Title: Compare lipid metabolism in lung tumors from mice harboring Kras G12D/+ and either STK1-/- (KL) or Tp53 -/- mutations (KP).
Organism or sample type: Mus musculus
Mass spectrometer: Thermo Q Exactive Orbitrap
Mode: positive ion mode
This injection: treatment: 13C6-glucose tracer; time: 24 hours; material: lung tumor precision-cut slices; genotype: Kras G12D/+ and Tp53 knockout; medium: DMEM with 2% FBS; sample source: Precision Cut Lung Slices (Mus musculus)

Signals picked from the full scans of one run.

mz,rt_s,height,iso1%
674.073,88,5.0e5,34
348.070,89,5.0e5,-
345.087,90,8.3e5,20
518.223,91,1.2e6,17
537.195,91,1.9e6,-
515.213,91,1.2e6,21
540.205,92,1.5e6,15
260.114,95,7.9e5,-
356.248,96,6.0e5,-
396.009,96,8.1e5,-
453.968,96,7.0e5,12
338.050,98,3.1e6,8
256.821,98,1.6e6,-
254.824,98,1.1e6,-
268.104,98,1.0e6,-
273.120,98,5.9e5,-
398.006,98,5.1e5,-
372.738,98,9.2e5,-
314.779,98,7.3e5,-
448.667,98,6.7e5,-
258.817,99,9.2e5,-
432.693,99,7.9e5,-
260.027,99,7.5e5,-
430.696,99,7.4e5,-
374.735,99,6.5e5,-
488.655,99,4.7e5,-
341.060,99,1.3e6,-
388.711,99,6.8e5,-
271.964,99,6.4e5,-
506.626,99,5.8e5,-
390.709,99,5.7e5,-
316.776,99,5.1e5,-
504.629,99,4.8e5,-
272.794,100,8.7e5,-
490.652,100,4.9e5,-
446.670,100,7.0e5,-
410.957,101,1.0e6,-
500.992,101,6.0e5,-
305.157,102,4.6e5,-
408.960,102,3.3e6,-
466.918,102,1.4e6,-
434.008,102,1.3e6,-
261.130,102,7.0e5,-
386.912,102,6.5e5,-
523.984,102,6.2e5,-
270.797,102,6.0e5,-
420.826,102,5.6e5,-
524.877,102,5.4e5,-
630.924,102,5.4e5,-
384.022,102,5.3e5,-
277.975,103,1.6e6,-
548.028,103,1.1e6,-
548.921,103,9.5e5,-
444.871,103,8.1e5,-
630.031,103,7.1e5,-
490.963,103,3.3e6,12
572.966,103,2.0e6,-
254.983,103,1.3e6,-
384.915,103,1.0e6,-
441.980,103,5.0e5,-
597.010,104,3.8e6,-
466.025,104,1.3e6,-
654.969,104,1.0e6,-
326.957,104,8.6e5,-
442.874,104,7.9e5,-
354.024,104,7.4e5,-
458.848,104,6.5e5,-
564.895,104,5.9e5,-
436.800,104,4.8e5,-
679.013,105,1.5e6,20
492.960,105,1.0e6,-
468.915,105,8.7e5,-
402.886,105,5.6e5,-
400.181,105,5.3e5,-
424.934,105,1.9e6,11
299.009,105,8.4e5,-
598.014,105,6.4e5,-
352.004,105,5.5e5,-
262.925,106,2.1e6,-
482.892,106,1.1e6,-
293.948,106,1.0e6,-
284.009,106,8.1e5,-
400.889,106,7.0e5,-
736.972,106,6.3e5,-
460.845,106,6.0e5,-
276.902,106,2.0e6,-
326.056,106,1.3e6,-
418.988,106,7.2e5,-
484.889,106,7.0e5,-
574.962,106,6.0e5,-
271.002,106,5.4e5,-
481.999,106,5.3e5,-
550.918,106,5.0e5,-
566.892,106,4.9e5,-
564.002,106,4.6e5,-
506.937,107,2.0e6,-
516.011,107,1.2e6,23
588.940,107,1.1e6,15
278.899,107,7.7e5,-
451.153,107,7.3e5,-
342.931,107,6.8e5,-
508.934,107,6.7e5,-
328.035,107,5.1e5,-
317.009,107,4.8e5,-
282.096,107,4.8e5,-
398.125,108,1.7e6,-
556.178,108,1.5e6,-
397.171,108,1.3e6,17
433.168,108,9.7e5,-
298.072,108,9.6e5,-
670.943,108,7.6e5,-
522.911,108,6.9e5,-
464.117,108,5.9e5,-
414.099,108,5.9e5,-
380.116,108,5.2e5,-
448.978,108,5.3e6,-
270.001,108,2.9e6,-
448.143,108,1.6e6,11
411.089,108,1.2e6,-
526.101,108,6.0e5,-
316.027,108,4.8e5,-
377.106,109,1.1e6,-
270.956,109,6.2e5,-
421.132,109,5.5e5,-
422.163,109,5.2e5,-
498.866,109,4.9e5,-
335.039,109,4.7e5,-
317.993,109,2.6e6,-
394.131,109,2.1e6,-
612.984,109,1.4e6,-
440.908,109,6.4e5,-
436.178,109,4.9e5,-
395.115,110,3.9e6,-
553.168,110,1.7e6,-
378.069,110,1.5e6,-
381.079,110,9.2e5,-
694.987,110,6.7e5,-
477.118,110,6.7e5,-
449.981,110,5.7e5,-
622.207,110,5.5e5,-
530.981,110,3.6e6,14
543.215,110,1.7e6,-
286.970,110,1.4e6,-
301.035,110,1.1e6,-
541.208,111,1.1e6,-
397.141,111,8.5e5,-
619.198,111,6.4e5,-
355.046,111,5.8e5,-
365.105,111,2.9e6,-
340.072,111,1.5e6,13
464.952,111,1.4e6,12
382.949,111,1.1e6,-
410.105,111,6.3e5,-
342.030,111,6.1e5,-
366.975,112,4.0e6,9
419.153,112,1.1e6,-
300.946,112,3.0e6,7
546.955,112,9.9e5,-
292.876,112,4.6e5,-
444.098,113,1.0e6,14
285.995,113,6.3e5,-
356.045,113,6.2e5,-
384.077,113,4.8e5,-
305.084,113,8.5e5,-
302.073,116,1.7e6,11
310.040,116,1.1e6,-
284.993,116,5.0e5,-
292.960,117,7.9e5,-
311.089,119,9.8e5,17
531.002,120,5.8e5,-
277.105,120,4.8e5,-
295.115,122,5.0e5,-
390.994,123,4.9e5,-
313.105,130,6.0e5,-
357.131,130,7.3e5,18
295.094,130,6.6e5,-
371.146,150,5.7e5,18
344.984,152,5.0e5,-
399.144,173,6.4e5,-
334.186,227,9.5e5,-
266.173,240,1.4e6,-
336.202,257,1.2e6,15
375.214,261,2.3e6,21
317.211,261,1.7e6,22
299.200,261,7.5e5,21
335.221,262,1.5e6,22
391.188,262,6.3e5,23
370.259,262,5.9e5,24
318.191,262,1.3e6,-
732.554,266,5.5e5,-
271.190,269,4.8e5,18
268.188,273,4.6e5,15
734.570,276,5.4e5,-
399.199,279,6.1e5,20
436.254,284,5.0e5,17
378.212,284,3.1e6,18
317.172,288,5.5e5,23
282.204,288,4.6e6,15
298.178,288,6.3e5,-
362.217,289,2.3e6,18
418.243,292,1.1e6,23
341.232,292,7.4e5,20
329.175,292,5.7e5,23
452.249,293,2.5e6,21
341.157,295,6.5e5,16
516.208,298,2.0e6,24
343.188,298,1.1e6,14
336.202,298,7.9e5,-
279.193,298,6.7e5,14
466.175,300,6.9e5,18
449.149,301,9.2e5,17
387.180,303,1.6e6,27
383.167,304,1.4e6,20
399.141,304,6.4e5,18
616.463,304,4.7e5,36
586.416,309,5.5e5,30
360.274,309,5.2e5,16
263.201,313,8.2e5,19
327.008,313,1.7e6,10
313.237,313,1.7e6,18
269.175,313,8.1e5,15
674.505,313,6.3e5,37
331.002,313,6.0e5,11
256.227,317,4.9e5,15
644.458,318,7.6e5,30
295.227,323,5.6e5,18
285.242,323,8.6e5,-
271.227,325,8.0e5,-
276.196,325,4.6e5,-
433.331,327,1.2e6,28
702.500,328,7.1e5,39
383.279,328,5.5e5,21
257.222,329,5.1e5,16
325.201,332,6.1e5,18
463.164,334,5.4e5,21
734.525,334,6.0e5,35
344.280,335,2.1e6,19
319.224,335,5.5e5,18
690.499,336,1.2e6,34
387.192,337,2.4e6,20
381.251,337,2.0e6,20
402.343,337,1.7e6,21
646.473,338,1.7e6,33
458.180,338,4.9e5,30
279.231,338,2.1e6,18
685.583,339,2.0e6,37
376.305,339,1.2e6,22
289.179,339,9.1e5,-
357.310,339,5.7e5,23
311.126,339,1.9e6,13
270.315,340,2.2e6,19
337.235,340,1.6e6,19
332.279,340,4.9e6,20
297.242,340,2.9e6,20
602.447,340,1.9e6,30
599.263,341,6.1e5,27
271.274,342,2.3e6,18
441.368,342,5.0e5,-
558.421,343,1.9e6,30
309.206,343,5.7e5,22
371.326,343,7.6e5,-
253.216,344,5.2e6,19
288.253,344,3.4e6,19
309.182,344,9.8e5,18
294.206,344,5.8e5,15
388.305,345,1.9e6,22
514.395,345,1.9e6,26
303.231,347,1.2e6,22
470.368,348,1.8e6,24
327.078,348,1.3e6,18
426.342,350,1.6e6,21
355.152,351,2.0e6,15
328.215,351,1.8e6,16
323.266,351,1.4e6,18
528.410,353,8.0e5,27
748.541,353,5.5e5,23
430.888,354,4.9e5,-
304.299,354,4.9e6,22
291.195,354,3.3e6,18
370.295,354,1.4e6,20
382.316,354,1.1e6,14
331.187,354,7.7e5,20
724.450,354,6.4e5,37
644.494,355,1.0e6,33
600.468,355,2.2e6,32
355.284,355,1.4e6,22
680.424,355,1.1e6,32
341.305,355,9.2e5,23
297.240,356,2.4e6,14
399.178,356,1.5e6,19
704.515,356,1.2e6,35
484.384,356,9.5e5,-
279.195,356,7.6e5,-
292.284,356,4.4e6,18
556.441,356,3.9e6,29
377.196,356,3.3e6,17
372.241,356,2.0e6,18
636.398,356,1.4e6,26
592.372,357,1.8e6,30
517.370,357,6.3e5,21
548.346,357,3.1e6,26
473.344,357,1.1e6,26
338.290,357,5.9e5,14
421.223,358,5.6e6,19
660.489,358,2.1e6,33
429.318,358,2.1e6,24
399.241,358,1.6e6,18
407.336,358,1.4e6,23
321.263,358,1.2e6,17
341.266,358,1.1e6,17
480.271,358,8.2e5,23
465.249,358,3.0e6,20
443.204,358,1.2e6,20
385.292,358,1.2e6,16
443.267,358,8.0e5,20
524.297,358,7.5e5,24
542.308,359,1.5e6,27
440.358,359,9.6e5,20
487.231,359,6.3e5,22
459.178,359,5.9e5,23
509.335,360,1.1e6,27
343.154,360,8.6e5,21
365.136,360,5.8e5,22
616.463,360,3.4e6,32
437.373,360,1.6e6,29
274.274,361,2.7e6,18
277.237,361,1.5e6,16
299.258,361,1.1e6,-
269.247,362,1.6e6,19
396.332,362,7.2e5,18
288.253,362,2.0e6,15
414.321,362,9.1e5,21
335.165,363,9.6e5,19
357.147,363,9.2e5,18
572.437,364,4.2e6,34
466.293,364,5.0e5,23
638.402,364,1.4e6,33
335.279,366,5.0e5,-
528.410,366,3.9e6,29
440.267,366,7.8e5,19
297.242,367,6.0e5,-
396.311,367,1.5e6,24
299.269,367,5.5e5,-
307.263,367,4.8e5,21
546.308,369,2.6e6,25
564.319,369,1.1e6,25
586.301,369,9.2e5,24
321.240,369,7.0e5,-
484.384,370,3.7e6,26
291.253,371,7.6e5,16
355.224,371,1.5e6,17
489.298,372,2.8e6,22
511.280,372,5.5e5,22
440.358,373,3.7e6,23
417.336,373,2.4e6,27
421.232,373,1.2e6,18
299.161,373,6.4e5,14
289.154,373,1.8e6,12
533.336,373,9.7e5,27
655.381,374,9.5e5,34
483.368,374,6.4e5,27
361.222,374,4.8e6,19
259.154,374,1.2e6,16
383.204,374,1.1e6,21
313.143,375,2.2e6,20
335.125,375,8.3e5,21
337.273,375,7.2e5,23
378.248,375,4.6e5,14
579.292,376,1.1e6,31
597.303,376,6.6e5,32
458.292,376,2.1e6,21
498.285,376,1.2e6,21
304.289,376,1.1e6,20
643.285,376,1.0e6,31
440.282,376,9.7e5,22
606.302,376,8.7e5,29
582.302,376,5.0e5,25
603.292,377,2.6e6,33
476.303,377,2.0e6,20
621.303,377,1.5e6,27
627.292,377,9.4e5,35
361.273,377,9.2e5,26
379.305,377,6.4e5,22
645.303,377,4.9e5,26
718.530,377,4.7e5,41
667.285,377,4.6e5,37
298.347,377,5.6e6,22
396.332,377,2.6e6,21
440.337,377,9.8e5,25
492.308,377,9.4e5,23
387.321,377,5.2e5,22
482.405,377,4.7e5,30
339.157,378,8.1e5,13
330.263,378,7.0e5,15
568.324,378,5.2e5,32
438.379,378,4.8e5,25
471.318,378,3.7e6,32
301.141,378,2.7e6,17
479.345,378,9.2e5,-
481.352,378,8.6e5,32
